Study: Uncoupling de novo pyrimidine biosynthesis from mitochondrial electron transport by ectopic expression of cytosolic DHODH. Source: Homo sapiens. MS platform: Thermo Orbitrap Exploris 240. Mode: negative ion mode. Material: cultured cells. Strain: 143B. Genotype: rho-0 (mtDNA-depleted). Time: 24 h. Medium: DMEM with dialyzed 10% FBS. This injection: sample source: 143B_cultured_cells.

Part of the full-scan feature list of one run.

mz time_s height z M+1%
61.011 162 1.2e5 - -
60.990 163 5.7e5 - -
60.986 163 5.0e5 - -
122.968 163 1.7e5 - -
241.217 164 1.9e5 - -
98.967 164 1.9e5 - -
792.540 165 1.5e5 - -
221.155 166 1.3e5 - -
303.081 167 3.4e5 - -
459.195 168 6.4e5 1 23
262.067 168 5.1e5 - -
115.076 168 1.7e5 - -
61.012 168 1.3e5 - -
429.191 169 4.1e5 - -
240.085 170 1.2e6 - -
281.099 170 9.3e5 - -
71.014 170 1.5e5 - -
143.108 170 1.1e5 - -
226.862 171 4.7e5 - -
481.177 171 2.7e5 - -
235.121 171 2.0e5 - -
316.080 171 1.5e5 - -
346.049 171 1.3e5 - -
178.903 172 2.4e5 - -
88.040 172 5.3e5 - -
89.043 172 2.1e5 - -
257.240 173 2.2e5 - -
165.041 174 1.9e5 - -
259.120 175 5.9e5 - -
427.289 175 3.6e5 - -
241.089 175 2.1e5 - -
130.051 176 2.6e5 - -
121.030 176 1.8e5 - -
131.071 176 1.5e5 - -
299.026 176 1.4e5 - -
253.217 177 2.0e5 - -
312.011 179 1.5e5 - -
116.928 179 1.3e5 - -
103.999 179 1.2e5 - -
238.128 180 1.5e5 - -
169.098 180 1.4e5 - -
203.104 181 1.4e5 - -
96.970 182 5.4e5 - -
60.999 182 5.3e5 - -
61.005 182 1.7e5 - -
190.072 183 9.3e5 - -
269.248 183 1.3e5 - -
206.047 184 3.9e5 - -
228.932 184 2.3e5 - -
205.160 184 1.6e5 - -
297.243 187 2.0e5 - -
102.056 187 1.6e5 - -
311.169 187 1.6e5 - -
307.112 188 3.8e5 - -
98.967 188 1.4e5 - -
60.986 189 6.9e5 - -
122.968 189 2.3e5 - -
143.108 191 1.4e5 - -
61.005 192 2.4e5 - -
188.939 192 2.2e5 - -
162.960 192 1.6e5 - -
181.051 195 1.1e6 - -
226.863 195 6.0e5 - -
164.072 197 6.6e5 - -
115.076 197 1.7e5 - -
60.009 197 1.6e5 - -
60.986 198 6.7e5 - -
61.004 198 1.7e5 - -
61.000 200 5.7e5 - -
84.009 201 2.5e5 - -
185.155 201 1.4e5 - -
60.987 202 6.0e5 - -
169.098 202 2.3e5 - -
186.045 204 3.1e5 - -
221.012 204 7.4e5 - -
71.014 205 3.8e5 - -
128.997 206 2.2e5 - -
238.128 206 2.1e5 - -
235.121 206 2.0e5 - -
131.071 208 1.3e5 - -
315.096 209 2.6e5 - -
249.049 209 2.3e5 - -
297.243 210 2.1e5 - -
204.064 211 2.3e5 - -
147.045 213 5.3e5 - -
226.863 215 4.6e5 - -
171.103 215 2.8e5 - -
115.004 215 1.2e5 - -
281.249 216 2.6e5 - -
96.009 218 1.3e5 - -
121.030 219 1.6e5 - -
325.184 219 1.5e5 - -
60.009 220 3.1e5 - -
135.066 221 4.1e5 - -
234.995 221 2.5e5 - -
237.091 221 2.2e5 - -
91.040 222 1.2e6 - -
143.071 222 1.4e5 - -
165.041 224 2.7e5 - -
273.076 225 4.4e5 - -
213.013 226 1.1e6 - -
80.965 226 3.6e5 - -
101.024 226 3.1e5 - -
426.286 226 1.6e5 - -
60.999 227 5.4e5 - -
61.005 227 2.9e5 - -
128.997 227 1.8e5 - -
131.071 228 1.3e5 - -
293.176 229 2.3e5 - -
89.043 229 2.0e5 - -
226.864 230 4.8e5 - -
235.121 230 1.7e5 - -
364.037 231 1.5e5 - -
61.999 233 1.6e5 - -
61.000 234 4.9e5 - -
247.994 234 2.5e5 - -
87.045 234 2.2e5 - -
205.160 234 1.6e5 - -
301.042 237 5.8e5 - -
297.244 238 1.9e5 - -
399.018 239 1.8e5 - -
641.172 240 2.3e5 - -
295.034 242 2.1e5 - -
299.026 242 1.3e5 - -
227.960 243 6.7e5 - -
150.017 243 4.7e5 - -
581.108 243 3.4e5 - -
339.122 244 6.5e5 - -
452.066 244 2.2e5 - -
61.005 244 1.9e5 - -
115.076 244 1.5e5 - -
82.030 244 1.4e5 - -
430.084 245 8.7e5 - -
257.078 245 4.1e5 - -
128.997 245 1.8e5 - -
366.166 245 1.7e5 - -
87.045 246 2.3e5 - -
519.131 247 2.6e5 - -
143.108 247 1.8e5 - -
74.025 247 1.1e5 - -
368.107 248 4.8e5 - -
280.063 248 4.1e5 - -
89.043 248 2.7e5 - -
253.217 248 2.5e5 - -
431.087 248 1.9e5 - -
86.000 248 1.0e5 - -
182.964 249 8.3e5 - -
241.217 250 1.6e5 - -
237.134 250 1.4e5 - -
166.994 250 1.4e5 - -
490.147 252 4.2e5 - -
176.056 252 2.7e5 - -
115.076 252 1.3e5 - -
205.160 253 1.8e5 - -
208.028 253 1.6e5 - -
165.041 253 1.4e5 - -
323.024 254 1.2e5 - -
96.009 254 1.2e5 - -
60.986 256 6.9e5 - -
190.010 257 4.6e5 - -
317.079 260 2.9e5 - -
302.000 260 1.7e5 - -
257.240 260 1.4e5 - -
169.098 261 1.8e5 - -
89.024 261 1.4e6 - -
255.981 261 1.7e5 - -
76.970 261 1.7e5 - -
128.997 263 1.9e5 - -
238.128 264 2.0e5 - -
269.249 264 1.7e5 - -
325.184 264 1.5e5 - -
60.999 265 4.9e5 - -
116.929 265 1.3e5 - -
115.004 266 5.8e5 - -
71.014 266 3.6e5 - -
96.009 266 1.5e5 - -
146.046 267 1.3e6 - -
185.118 267 1.5e5 - -
165.041 267 1.3e5 - -
187.072 268 3.1e5 - -
124.991 268 2.0e5 - -
131.091 269 3.3e5 - -
281.161 270 2.1e5 - -
299.026 270 1.4e5 - -
226.864 271 4.1e5 - -
60.981 271 2.6e5 - -
199.000 271 1.6e5 - -
173.082 271 1.6e5 - -
238.128 271 1.4e5 - -
60.999 272 5.7e5 - -
60.987 272 5.6e5 - -
61.004 272 1.7e5 - -
102.056 272 1.6e5 - -
241.217 273 1.6e5 - -
221.155 274 1.5e5 - -
131.071 274 1.3e5 - -
194.906 274 2.0e5 - -
269.249 274 1.1e5 - -
206.047 275 3.2e5 - -
98.967 275 1.8e5 - -
235.121 276 2.4e5 - -
272.019 276 1.3e5 - -
297.243 278 1.7e5 - -
255.237 279 1.8e5 - -
60.986 280 6.2e5 - -
167.058 280 1.6e5 - -
143.071 280 1.4e5 - -
226.862 281 4.3e5 - -
192.034 282 2.8e5 - -
61.999 282 2.0e5 - -
167.035 282 1.8e5 - -
325.184 282 1.5e5 - -
319.077 282 1.5e5 - -
122.968 282 1.3e5 - -
178.903 284 1.5e5 - -
148.044 285 1.4e6 - -
98.967 285 1.5e5 - -
115.076 286 1.4e5 - -
242.003 287 8.3e5 - -
328.058 287 2.4e5 - -
188.036 287 1.9e5 - -
330.991 287 1.9e5 - -
131.071 288 1.2e5 - -
311.169 289 2.0e5 - -
325.184 289 1.8e5 - -
346.068 289 1.8e5 - -
121.029 289 1.3e5 - -
165.041 290 1.6e5 - -
219.000 291 5.8e5 - -
102.056 291 1.4e5 - -
84.009 292 2.2e5 - -
297.243 292 2.0e5 - -
241.217 292 1.5e5 - -
284.972 293 1.7e5 - -
339.199 293 1.2e5 - -
256.951 294 1.1e6 - -
60.987 295 6.6e5 - -
359.021 295 3.7e5 - -
179.007 296 1.0e6 - -
316.061 296 5.2e5 - -
158.029 297 1.4e6 - -
71.014 297 2.0e5 - -
237.134 297 1.3e5 - -
61.000 299 5.7e5 - -
60.987 300 5.4e5 - -
73.030 300 5.4e5 - -
368.113 300 5.3e5 - -
158.022 300 2.2e5 - -
353.013 300 1.5e5 - -
205.160 300 1.5e5 - -
517.054 301 4.4e5 - -
697.069 301 2.1e5 - -
226.862 302 4.9e5 - -
281.249 302 2.1e5 - -
199.000 303 1.6e5 - -
204.086 304 3.9e5 - -
128.997 304 1.9e5 - -
129.056 304 2.9e5 - -
383.096 305 3.0e5 - -
159.030 305 2.3e5 - -
548.127 305 2.2e5 - -
96.009 306 1.7e5 - -
225.064 307 5.4e5 - -
115.040 307 2.8e5 - -
114.020 307 2.7e5 - -
115.004 308 3.1e5 - -
311.169 308 1.7e5 - -
115.076 310 1.8e5 - -
256.951 311 9.4e5 - -
64.001 311 1.8e5 - -
378.115 311 1.5e5 - -
101.024 313 1.9e5 - -
121.029 313 1.4e5 - -
237.134 314 1.5e5 - -
60.986 315 7.9e5 - -
330.991 315 1.8e5 - -
187.098 315 1.4e5 - -
174.957 316 1.5e5 - -
94.981 317 1.2e6 - -
276.984 318 2.4e5 - -
346.068 318 2.3e5 - -
76.970 318 1.8e5 - -
226.864 320 4.2e5 - -
100.986 320 2.7e5 - -
61.998 322 8.6e5 - -
162.960 322 2.5e5 - -
61.000 323 5.8e5 - -
60.968 323 2.0e5 - -
192.034 325 1.9e5 - -
98.967 326 1.5e5 - -
188.939 326 1.1e5 - -
312.011 327 2.1e5 - -
185.118 327 1.4e5 - -
80.965 328 3.3e5 - -
87.045 328 2.9e5 - -
143.071 328 2.1e5 - -
255.237 328 1.5e5 - -
171.066 329 4.6e5 - -
228.932 329 3.1e5 - -
235.121 329 2.8e5 - -
325.184 329 1.7e5 - -
102.056 329 1.7e5 - -
226.864 330 4.4e5 - -
122.968 330 1.9e5 - -
91.022 332 6.7e5 - -
74.025 332 1.5e5 - -
206.047 333 3.7e5 - -
238.128 334 2.7e5 - -
194.906 334 1.5e5 - -
165.041 335 1.5e5 - -
146.966 336 2.5e5 - -
76.970 336 2.2e5 - -
172.958 337 2.7e5 - -
61.000 338 5.8e5 - -
128.997 338 2.1e5 - -
89.043 338 1.9e5 - -
185.112 338 1.3e5 - -
168.050 340 1.8e5 - -
135.030 342 1.2e6 - -
115.004 342 2.0e5 - -
85.030 343 2.2e5 - -
87.045 344 1.4e5 - -
131.071 345 1.2e5 - -
60.986 346 6.2e5 - -
61.000 346 5.6e5 - -
167.058 346 2.0e5 - -
61.005 346 1.8e5 - -
60.009 347 3.0e5 - -
140.919 347 2.3e5 - -
61.005 347 1.7e5 - -
142.917 347 3.3e5 - -
255.237 348 1.6e5 - -
122.968 348 1.4e5 - -
80.917 349 1.0e6 - -
78.919 349 9.3e5 - -
239.140 349 4.3e5 - -
87.045 349 1.8e5 - -
165.041 349 1.5e5 - -
60.986 350 7.9e5 - -
121.029 351 1.6e5 - -
308.057 351 1.3e5 - -
89.043 353 1.5e5 - -
119.947 354 1.4e5 - -
165.894 355 2.0e5 - -
163.896 355 1.9e5 - -
199.000 356 1.5e5 - -
86.000 356 1.4e5 - -
252.884 357 1.6e5 - -
98.967 358 1.4e6 - -
61.000 358 4.6e5 - -
254.882 358 2.2e5 - -
187.038 359 4.0e5 - -
205.160 359 1.5e5 - -
184.961 359 1.4e5 - -
171.066 360 2.1e5 - -
256.059 360 1.9e5 - -
189.035 360 1.4e5 - -
175.072 360 1.4e5 - -
196.065 361 2.5e5 - -
328.168 361 7.8e5 - -
330.165 361 2.9e5 - -
242.103 361 2.0e5 - -
115.076 361 1.6e5 - -
76.970 361 1.3e5 - -
293.176 362 3.3e5 - -
205.083 362 2.2e5 - -
138.875 362 1.8e5 - -
329.152 362 1.7e5 - -
290.007 362 1.2e5 - -
246.110 363 1.2e5 - -
136.877 364 1.8e5 - -
329.172 364 1.7e5 - -
124.122 364 1.4e5 - -
130.957 364 1.3e5 - -
131.071 364 1.2e5 - -
237.134 364 1.1e5 - -
61.000 365 4.3e5 - -
170.997 365 2.1e5 - -
96.009 365 1.5e5 - -
89.043 365 9.6e4 - -
114.020 365 9.5e4 - -
188.093 366 5.9e5 - -
210.932 366 5.4e5 - -
361.974 366 2.7e5 - -
306.013 366 2.5e5 - -
224.165 366 1.7e5 - -
276.931 366 1.7e5 - -
311.912 366 1.4e5 - -
365.968 366 1.2e5 - -
169.098 367 5.7e5 - -
330.919 367 4.0e5 - -
187.097 367 3.8e5 - -
96.922 367 3.4e5 - -
449.112 367 3.3e5 - -
232.925 367 2.4e5 - -
102.056 367 1.9e5 - -
329.922 367 1.6e5 - -
150.887 367 1.5e5 - -
451.109 367 1.4e5 - -
270.798 367 1.3e5 - -
